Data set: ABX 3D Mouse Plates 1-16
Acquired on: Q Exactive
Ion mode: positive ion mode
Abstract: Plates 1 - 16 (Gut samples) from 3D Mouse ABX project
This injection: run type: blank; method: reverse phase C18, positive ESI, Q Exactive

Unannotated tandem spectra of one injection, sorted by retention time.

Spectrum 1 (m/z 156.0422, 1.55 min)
156.0424 -- 100
113.9639 -- 22
74.0968 -- 18
131.9745 -- 17
130.0632 -- 11
72.9375 -- 10
90.9478 -- 8
132.9585 -- 2
126.9557 -- 2
115.9640 -- 2
108.9585 -- 2
133.9755 -- 1
53.9397 -- 1
102.9484 -- 1
151.9608 -- 1
144.9665 -- 1

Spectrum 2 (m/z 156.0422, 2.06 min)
156.0424 -- 100
113.9639 -- 32
72.9375 -- 24
131.9746 -- 20
74.0967 -- 16
130.0632 -- 15
90.9479 -- 13
115.9645 -- 3
108.9580 -- 2
144.9662 -- 2
114.9654 -- 1
132.9589 -- 1
74.9376 -- 1
126.9561 -- 1
140.1646 -- 1

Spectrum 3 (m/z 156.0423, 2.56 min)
156.0424 -- 100
113.9639 -- 66
131.9745 -- 42
72.9375 -- 40
90.9478 -- 21
74.0968 -- 19
130.0630 -- 16
115.9644 -- 7
108.9585 -- 6
114.9654 -- 2
132.9592 -- 2
53.9395 -- 2
133.9752 -- 2
132.9760 -- 1

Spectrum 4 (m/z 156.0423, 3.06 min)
113.9639 -- 100
156.0424 -- 96
72.9375 -- 68
131.9745 -- 66
90.9479 -- 39
74.0968 -- 17
130.0633 -- 16
108.9585 -- 10
115.9640 -- 9
114.9657 -- 5
132.9769 -- 5
133.9747 -- 4
132.9590 -- 2

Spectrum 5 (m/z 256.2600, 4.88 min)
140.0684 -- 100
84.9600 -- 18
232.9281 -- 16
176.9384 -- 9
204.9343 -- 8
250.9390 -- 8
74.0967 -- 3
244.8244 -- 2
222.9435 -- 2
126.9243 -- 2
97.8808 -- 2

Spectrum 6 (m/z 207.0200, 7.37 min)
115.9643 -- 100
133.9748 -- 43
184.0019 -- 13
165.9915 -- 8
116.9726 -- 6
156.9914 -- 4

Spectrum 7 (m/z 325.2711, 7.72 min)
325.2711 -- 100
261.8944 -- 40
233.9006 -- 27
184.8895 -- 27
211.2320 -- 8
308.9400 -- 7
312.0821 -- 7
86.9122 -- 6
79.9949 -- 6
86.0624 -- 6

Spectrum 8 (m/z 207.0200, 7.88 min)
115.9642 -- 100
133.9748 -- 42
184.0017 -- 12
116.9727 -- 7
165.9909 -- 5
156.9906 -- 4
113.9639 -- 2

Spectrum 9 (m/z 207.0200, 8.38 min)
115.9642 -- 100
133.9748 -- 48
184.0017 -- 11
116.9724 -- 7
165.9914 -- 6
156.9904 -- 5
113.9639 -- 3

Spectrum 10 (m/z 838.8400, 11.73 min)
226.9521 -- 100
158.9645 -- 35
90.9767 -- 31
362.9264 -- 10
430.9155 -- 8
619.9995 -- 8
435.4507 -- 7
157.0751 -- 7
135.9953 -- 7
604.0269 -- 7
520.4841 -- 6
145.1576 -- 6
105.1200 -- 6
195.0784 -- 6
128.0021 -- 6
60.9641 -- 5

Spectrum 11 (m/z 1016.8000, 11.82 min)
200.9525 -- 100
64.9779 -- 31
336.9285 -- 31
226.9509 -- 23
90.9765 -- 22
158.9646 -- 19
472.8988 -- 13
404.9177 -- 12
241.7518 -- 4
349.6784 -- 3
90.9718 -- 3
87.9210 -- 3
195.8719 -- 3

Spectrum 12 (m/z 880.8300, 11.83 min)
200.9525 -- 100
64.9778 -- 32
336.9288 -- 31
90.9769 -- 24
226.9517 -- 20
158.9647 -- 7
404.9140 -- 6
869.6166 -- 5
825.9898 -- 5
472.9037 -- 4
264.1931 -- 4
354.7369 -- 3

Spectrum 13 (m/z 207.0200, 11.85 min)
115.9642 -- 100
133.9748 -- 45
184.0018 -- 12
116.9721 -- 7
165.9912 -- 6
156.9909 -- 5

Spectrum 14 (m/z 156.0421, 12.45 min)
113.9639 -- 100
131.9744 -- 79
72.9375 -- 77
156.0424 -- 67
90.9478 -- 39
132.9589 -- 19
108.9585 -- 12
74.0968 -- 11
130.0630 -- 10
53.9397 -- 10
115.9646 -- 9
126.9556 -- 8
102.9482 -- 7
149.9852 -- 7
144.9663 -- 6
114.9483 -- 6
132.9766 -- 5
151.9606 -- 5
114.9660 -- 5
150.9689 -- 5
141.9594 -- 4
137.9646 -- 4
73.9379 -- 4
142.9669 -- 4
133.9503 -- 4
96.9377 -- 3
133.9754 -- 2
120.9584 -- 2
